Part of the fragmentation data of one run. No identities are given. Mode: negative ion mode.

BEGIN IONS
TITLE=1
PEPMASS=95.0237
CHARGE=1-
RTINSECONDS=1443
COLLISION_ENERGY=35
76.9688 100
95.0238 41
68.0129 32
78.9176 10
67.0289 5
50.0024 5
65.9973 2
65.0133 2
58.9707 1
END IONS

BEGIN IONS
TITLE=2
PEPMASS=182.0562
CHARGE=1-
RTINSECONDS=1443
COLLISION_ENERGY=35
75.9933 100
141.9652 43
76.9901 37
142.9621 16
159.9760 16
74.9925 15
63.9612 5
182.0564 5
160.9727 5
125.0345 5
155.0452 4
155.0355 4
97.0395 3
141.0295 3
95.0237 3
111.0188 2
164.0460 2
137.0346 2
98.0236 2
65.0132 2
140.0457 2
68.0130 2
114.0184 2
64.9690 2
65.9973 2
82.0398 2
99.0188 2
110.0236 2
END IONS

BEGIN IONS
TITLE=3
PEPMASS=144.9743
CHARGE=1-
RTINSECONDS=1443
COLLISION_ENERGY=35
118.0399 100
56.9945 77
60.9919 13
77.0132 13
100.9844 11
73.8993 10
110.8669 9
65.0510 7
END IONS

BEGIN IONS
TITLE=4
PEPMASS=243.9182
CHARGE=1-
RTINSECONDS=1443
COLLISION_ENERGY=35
188.9385 100
206.9492 49
56.9945 23
243.9187 7
162.9592 7
217.0724 4
59.9840 2
187.0616 2
160.0504 2
65.0132 1
98.0234 1
119.0238 1
190.0615 1
57.9922 1
106.0397 1
65.9972 1
140.9770 1
121.0395 1
146.0348 1
58.0285 1
176.0454 1
133.0397 1
END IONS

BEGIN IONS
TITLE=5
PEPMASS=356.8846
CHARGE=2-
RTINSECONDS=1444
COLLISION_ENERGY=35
400.8675 100
74.9925 88
246.9296 80
188.9386 47
336.8885 47
294.9032 31
140.9645 26
506.8318 22
356.8839 19
206.9492 19
312.9013 18
206.9366 16
224.9474 15
612.7967 14
378.8738 12
180.9573 11
312.9162 9
484.8360 7
158.9751 7
247.9305 6
75.9933 6
352.8933 6
337.3901 6
330.9132 5
56.9946 4
218.9690 4
228.9310 4
458.8578 3
END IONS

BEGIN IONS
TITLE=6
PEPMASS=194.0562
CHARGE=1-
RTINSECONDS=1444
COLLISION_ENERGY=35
194.0563 100
109.0395 70
137.0345 68
68.0129 61
65.9972 60
167.0452 57
96.0078 55
95.0239 55
149.0346 54
176.0455 49
123.0553 47
124.0394 45
125.0343 45
124.0505 41
82.0398 40
152.0456 39
121.0395 38
164.0455 36
91.0289 36
153.0293 34
119.0238 34
97.0394 34
98.0234 34
110.0234 33
135.0188 30
139.0502 30
65.0133 30
134.0347 29
END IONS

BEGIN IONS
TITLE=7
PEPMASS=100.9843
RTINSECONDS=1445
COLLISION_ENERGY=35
56.9945 100
60.9919 52
74.0017 9
81.8898 8
89.1154 7
73.9776 7
END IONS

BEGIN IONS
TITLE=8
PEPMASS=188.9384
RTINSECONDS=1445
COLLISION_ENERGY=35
188.9386 100
56.9946 84
59.9840 12
162.9591 7
162.0661 1
114.9635 1
76.9115 1
148.9613 1
70.0185 1
END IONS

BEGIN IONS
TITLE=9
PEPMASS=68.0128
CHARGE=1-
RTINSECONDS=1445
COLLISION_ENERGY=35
68.0129 100
50.0024 36
65.9973 3
END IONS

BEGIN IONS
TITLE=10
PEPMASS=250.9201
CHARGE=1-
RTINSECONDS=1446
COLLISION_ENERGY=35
74.9926 100
188.9386 37
206.9492 16
246.9297 11
75.9933 9
140.9645 6
56.9946 4
224.9474 4
206.9373 3
158.9751 2
65.0133 2
162.9592 2
180.9574 2
156.9424 1
END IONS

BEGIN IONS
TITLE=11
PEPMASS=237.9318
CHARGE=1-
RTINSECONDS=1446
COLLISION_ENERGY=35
188.9386 100
206.9493 62
237.9318 55
156.9422 47
74.9925 30
56.9945 29
211.0621 22
184.0505 12
90.9901 10
125.0344 9
65.9974 8
90.9700 8
65.0133 7
211.0722 7
211.0524 6
84.0078 6
83.0237 5
226.9242 5
144.0560 5
61.9870 5
121.9680 5
162.9593 4
202.1626 4
185.8040 4
196.1522 4
91.0291 4
END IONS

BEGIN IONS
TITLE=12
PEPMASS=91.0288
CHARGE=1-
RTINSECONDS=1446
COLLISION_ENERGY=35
91.0289 100
50.0024 22
74.9896 6
64.0180 4
65.0134 2
64.0055 1
END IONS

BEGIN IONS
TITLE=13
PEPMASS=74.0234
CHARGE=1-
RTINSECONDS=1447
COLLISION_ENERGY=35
74.0235 100
57.9922 96
59.9841 11
59.0126 3
END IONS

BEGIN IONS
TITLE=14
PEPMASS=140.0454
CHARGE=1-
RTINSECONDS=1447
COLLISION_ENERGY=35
74.9925 100
82.0398 36
83.0238 20
140.0454 11
98.0347 5
97.0394 5
98.0234 4
60.0078 2
76.9967 2
65.9972 2
81.0445 2
110.0345 2
95.0238 2
112.0502 2
56.9945 2
99.0188 1
113.0344 1
68.0129 1
114.0084 1
122.0349 1
84.0079 1
67.0289 1
96.0079 1
END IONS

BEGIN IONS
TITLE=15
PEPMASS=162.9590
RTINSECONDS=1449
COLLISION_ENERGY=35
56.9946 100
122.9664 61
140.9771 38
162.9592 15
96.9871 3
60.9918 1
END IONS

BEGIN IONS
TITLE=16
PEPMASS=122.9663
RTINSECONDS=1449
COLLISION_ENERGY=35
56.9945 100
59.9841 38
81.0445 11
122.9662 9
65.0133 4
96.0081 4
73.9118 4
END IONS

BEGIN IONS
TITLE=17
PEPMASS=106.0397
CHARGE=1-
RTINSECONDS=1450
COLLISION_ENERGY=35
106.0398 100
65.0133 15
64.0180 9
65.9973 2
79.0288 1
END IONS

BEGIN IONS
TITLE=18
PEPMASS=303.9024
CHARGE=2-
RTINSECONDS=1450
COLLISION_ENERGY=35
400.8676 100
74.9925 94
188.9386 38
224.9475 35
294.9034 31
140.9645 29
206.9368 28
180.9573 22
312.9146 16
206.9493 14
506.8324 11
158.9752 11
246.9296 10
75.9933 7
356.9042 6
215.5088 4
378.8730 4
352.8938 3
56.9946 3
225.9483 3
401.8720 3
141.9652 2
207.9380 2
283.9059 2
418.8646 2
250.9394 2
162.9593 2
292.9114 1
END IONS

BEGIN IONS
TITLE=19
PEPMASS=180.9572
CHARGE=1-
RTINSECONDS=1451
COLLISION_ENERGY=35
74.9926 100
140.9645 49
158.9752 16
180.9573 5
75.9933 1
56.9946 1
END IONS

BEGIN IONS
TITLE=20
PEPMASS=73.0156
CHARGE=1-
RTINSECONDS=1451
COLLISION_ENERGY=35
73.0157 100
57.9921 9
67.6687 2
64.8792 2
55.9957 2
54.9720 2
67.4603 2
END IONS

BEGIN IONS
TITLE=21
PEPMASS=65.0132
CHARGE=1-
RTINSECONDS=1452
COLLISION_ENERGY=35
65.0133 100
64.0054 4
END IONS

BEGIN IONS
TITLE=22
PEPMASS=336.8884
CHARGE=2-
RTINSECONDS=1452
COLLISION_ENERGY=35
246.9297 100
188.9386 73
400.8677 67
296.9077 65
190.9430 38
294.9035 37
314.9186 36
206.9493 31
140.9645 26
312.9145 20
208.9537 15
358.9086 12
334.8964 11
484.8378 10
158.9751 9
352.8942 9
247.9310 9
74.9926 8
378.8737 8
56.9946 7
215.0941 6
356.9048 5
458.8588 5
162.9590 4
506.8327 3
228.9316 3
250.9393 2
323.8991 2
END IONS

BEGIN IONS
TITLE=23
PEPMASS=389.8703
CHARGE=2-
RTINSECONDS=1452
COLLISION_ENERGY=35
389.8707 100
400.8675 93
294.9034 76
334.8961 76
246.9296 73
188.9386 67
378.8733 47
312.9144 44
352.8940 33
206.9493 29
140.9645 17
356.9046 9
398.8746 9
506.8322 9
376.8811 8
396.8831 8
484.8375 8
458.8586 7
74.9926 6
215.7449 6
158.9751 6
590.8018 6
247.9310 6
56.9946 5
379.8734 5
162.9589 4
349.8834 4
401.8701 4
END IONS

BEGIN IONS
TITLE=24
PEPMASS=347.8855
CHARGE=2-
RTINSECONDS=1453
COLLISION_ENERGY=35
188.9386 100
400.8676 83
294.9034 71
206.9493 38
312.9143 36
347.8859 17
506.8320 12
56.9946 11
162.9592 6
356.9038 5
401.8700 2
268.9239 2
216.7630 2
250.9394 2
59.9841 2
295.9065 1
END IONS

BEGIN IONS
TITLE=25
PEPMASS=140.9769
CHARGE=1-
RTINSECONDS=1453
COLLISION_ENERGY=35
74.9926 100
75.9934 4
63.9612 2
56.9945 2
114.0086 2
84.0078 2
99.0188 2
98.0238 2
111.0188 1
83.0237 1
80.9802 1
59.9480 1
END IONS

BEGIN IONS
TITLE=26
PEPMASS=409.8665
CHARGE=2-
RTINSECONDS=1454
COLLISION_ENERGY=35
409.8664 100
389.8703 88
400.8675 82
246.9296 42
188.9385 34
378.8732 31
74.9925 27
418.8657 21
352.8940 20
294.9034 20
206.9486 14
140.9645 13
312.9160 10
390.3715 10
398.8752 9
506.8319 7
396.8827 7
612.7961 6
224.9474 5
206.9362 5
484.8381 5
356.9041 5
376.8807 5
158.9750 4
180.9573 4
217.0993 4
718.7598 3
462.8546 3
END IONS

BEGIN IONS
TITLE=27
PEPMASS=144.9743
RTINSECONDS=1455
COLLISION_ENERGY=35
56.9945 100
118.0399 31
60.9919 14
100.9844 13
64.9314 10
64.9128 6
104.0238 6
64.9334 6
END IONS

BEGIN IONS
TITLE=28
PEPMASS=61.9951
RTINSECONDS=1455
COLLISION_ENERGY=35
61.9952 100
61.9871 94
60.9918 1
END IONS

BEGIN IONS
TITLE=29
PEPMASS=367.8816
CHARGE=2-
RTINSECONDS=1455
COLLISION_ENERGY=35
400.8677 100
188.9386 78
294.9034 63
334.8962 42
312.9144 34
347.8857 34
206.9494 30
506.8319 13
228.9314 12
367.8819 8
56.9945 5
162.9591 4
356.9040 4
718.7613 3
348.3877 3
401.8712 2
122.9664 2
295.9067 2
268.9241 2
612.7946 2
220.2462 1
59.9841 1
189.9420 1
END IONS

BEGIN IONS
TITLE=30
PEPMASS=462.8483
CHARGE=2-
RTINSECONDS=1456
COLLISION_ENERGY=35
442.8527 100
462.8492 63
400.8676 52
188.9386 20
294.9035 16
246.9296 16
484.8379 14
378.8733 12
443.3539 11
458.8588 11
352.8941 10
312.9148 8
206.9491 8
506.8325 7
429.8627 6
74.9926 6
214.7195 5
140.9646 4
524.8297 3
612.7947 3
394.8502 3
356.9044 3
389.8700 2
432.8773 2
590.8022 2
401.8711 2
564.8213 2
418.8661 2
END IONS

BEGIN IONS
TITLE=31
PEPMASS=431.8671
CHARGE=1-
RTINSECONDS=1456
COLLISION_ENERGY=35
400.8672 100
418.8654 60
188.9384 42
294.9032 40
217.8125 26
206.9490 20
419.3651 17
312.9135 16
405.8755 9
418.8942 8
356.9042 8
56.9945 8
246.9294 7
401.8717 7
159.9400 6
363.8880 5
356.0031 5
321.9828 5
198.9322 5
303.8156 5
267.9900 5
63.9930 5
241.2145 5
END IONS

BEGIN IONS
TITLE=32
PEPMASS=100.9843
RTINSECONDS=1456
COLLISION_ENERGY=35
56.9945 100
60.9919 45
58.0287 7
76.9203 7
59.0217 6
END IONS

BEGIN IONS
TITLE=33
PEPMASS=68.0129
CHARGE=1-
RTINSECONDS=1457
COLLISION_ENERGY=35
68.0129 100
50.0024 39
65.9973 3
END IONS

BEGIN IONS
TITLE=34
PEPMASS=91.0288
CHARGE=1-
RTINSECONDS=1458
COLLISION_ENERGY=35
91.0289 100
50.0024 24
74.9895 6
64.0180 4
65.0134 3
64.0055 2
61.0227 1
65.0072 1
64.0858 1
END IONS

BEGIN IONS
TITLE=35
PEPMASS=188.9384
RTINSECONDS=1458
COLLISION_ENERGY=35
188.9386 100
56.9945 94
59.9840 12
162.9589 7
162.0668 2
114.9635 1
158.9349 1
135.0109 1
126.1383 1
181.1831 1
64.9066 1
END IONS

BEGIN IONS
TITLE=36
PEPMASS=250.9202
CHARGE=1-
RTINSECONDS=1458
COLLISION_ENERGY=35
74.9925 100
188.9386 37
206.9495 18
246.9295 10
140.9645 8
75.9933 8
56.9946 5
65.0133 4
224.9471 4
206.9371 4
158.9751 3
180.9573 2
156.9421 2
162.9593 2
228.9816 2
END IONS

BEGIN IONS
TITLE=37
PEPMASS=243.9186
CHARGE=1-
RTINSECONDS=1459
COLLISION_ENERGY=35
188.9387 100
206.9494 51
56.9946 22
243.9189 7
162.9592 6
59.9841 3
217.0724 2
57.9922 1
65.9973 1
END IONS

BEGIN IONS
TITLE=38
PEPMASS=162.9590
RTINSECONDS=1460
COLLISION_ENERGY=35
56.9945 100
122.9664 67
140.9771 41
162.9592 16
96.9870 2
60.9919 1
END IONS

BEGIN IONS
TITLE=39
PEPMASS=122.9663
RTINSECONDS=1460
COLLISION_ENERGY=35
56.9945 100
59.9840 34
81.0446 11
65.0133 5
122.9663 5
74.0621 4
82.0285 4
73.9869 3
END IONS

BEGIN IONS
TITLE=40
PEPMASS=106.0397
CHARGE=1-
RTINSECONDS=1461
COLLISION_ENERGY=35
106.0398 100
65.0133 17
64.0180 10
65.9973 3
79.0289 1
END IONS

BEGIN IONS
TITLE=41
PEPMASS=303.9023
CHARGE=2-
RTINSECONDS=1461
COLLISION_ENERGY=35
400.8675 100
74.9925 92
188.9386 37
224.9474 37
206.9367 29
294.9033 29
140.9645 29
180.9573 23
312.9145 17
206.9491 16
506.8317 12
158.9752 10
246.9295 9
356.9043 6
75.9934 6
378.8730 4
352.8939 4
56.9945 4
401.8707 3
283.9059 3
217.8880 3
418.8651 2
225.9484 2
207.9376 2
162.9591 1
141.9653 1
250.9390 1
292.9116 1
END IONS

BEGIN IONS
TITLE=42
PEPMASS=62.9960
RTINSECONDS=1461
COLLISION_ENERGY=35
62.9961 100
END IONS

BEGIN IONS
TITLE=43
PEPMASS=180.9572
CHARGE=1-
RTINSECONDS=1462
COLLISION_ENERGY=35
74.9925 100
140.9645 45
158.9752 15
180.9574 5
56.9945 2
75.9934 1
END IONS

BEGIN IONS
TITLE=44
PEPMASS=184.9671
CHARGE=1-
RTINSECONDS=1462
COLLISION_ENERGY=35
158.0350 100
115.1174 53
87.0076 51
79.9145 42
102.0139 40
156.9388 40
END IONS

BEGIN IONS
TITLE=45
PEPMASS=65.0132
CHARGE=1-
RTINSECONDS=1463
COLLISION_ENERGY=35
65.0132 100
64.0054 4
END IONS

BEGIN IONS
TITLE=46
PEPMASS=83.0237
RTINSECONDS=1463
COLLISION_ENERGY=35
83.0238 100
65.0133 4
68.0004 3
65.9973 1
56.0005 1
END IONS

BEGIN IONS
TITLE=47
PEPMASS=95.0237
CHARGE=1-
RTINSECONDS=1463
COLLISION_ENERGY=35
76.9688 100
95.0238 56
68.0129 44
78.9176 11
67.0289 7
50.0024 5
65.9973 4
65.0132 3
58.9707 1
END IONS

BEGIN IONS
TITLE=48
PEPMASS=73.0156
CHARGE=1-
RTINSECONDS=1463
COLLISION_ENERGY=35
73.0156 100
57.9922 14
50.2492 5
65.2985 4
60.2388 4
65.8515 4
65.1771 4
67.2256 3
65.1439 3
END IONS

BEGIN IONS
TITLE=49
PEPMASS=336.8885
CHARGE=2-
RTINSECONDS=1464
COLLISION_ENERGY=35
246.9295 100
296.9074 87
188.9385 84
400.8674 63
190.9427 50
314.9183 47
294.9032 41
206.9492 35
140.9644 28
312.9141 20
208.9535 20
358.9081 16
334.8961 12
378.8732 9
74.9925 9
484.8380 8
247.9308 7
352.8934 7
158.9749 7
356.9040 6
56.9945 6
215.5134 5
162.9590 5
458.8601 4
506.8318 4
268.9246 3
250.9393 2
228.9315 2
END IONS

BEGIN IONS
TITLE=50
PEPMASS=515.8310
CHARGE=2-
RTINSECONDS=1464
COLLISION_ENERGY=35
495.8348 100
515.8307 62
400.8675 34
482.8451 13
188.9386 13
496.3353 10
246.9295 9
294.9033 9
458.8583 8
484.8374 8
506.8316 7
378.8732 6
352.8939 6
590.8016 6
312.9142 6
206.9492 6
564.8221 5
442.8525 4
612.7964 3
429.8634 3
74.9925 3
140.9644 2
824.7260 2
432.8797 2
502.8436 2
483.3468 2
538.8423 2
356.9035 1
END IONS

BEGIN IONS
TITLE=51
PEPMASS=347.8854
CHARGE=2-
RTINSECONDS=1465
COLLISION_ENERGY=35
188.9386 100
400.8675 80
294.9033 71
206.9493 37
312.9142 33
347.8855 17
56.9945 10
506.8317 10
162.9590 6
356.9040 4
59.9840 2
401.8708 2
268.9245 2
250.9400 1
218.6931 1
189.9422 1
295.9066 1
END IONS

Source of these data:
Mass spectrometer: Q Exactive
Run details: method: HILIC negative mode DDA; run type: pooled QC; chromatography: HILIC; SeQuant ZIC- pHILIC (150 x 2.1mm,5um); material: Marine particulate matter
Dataset: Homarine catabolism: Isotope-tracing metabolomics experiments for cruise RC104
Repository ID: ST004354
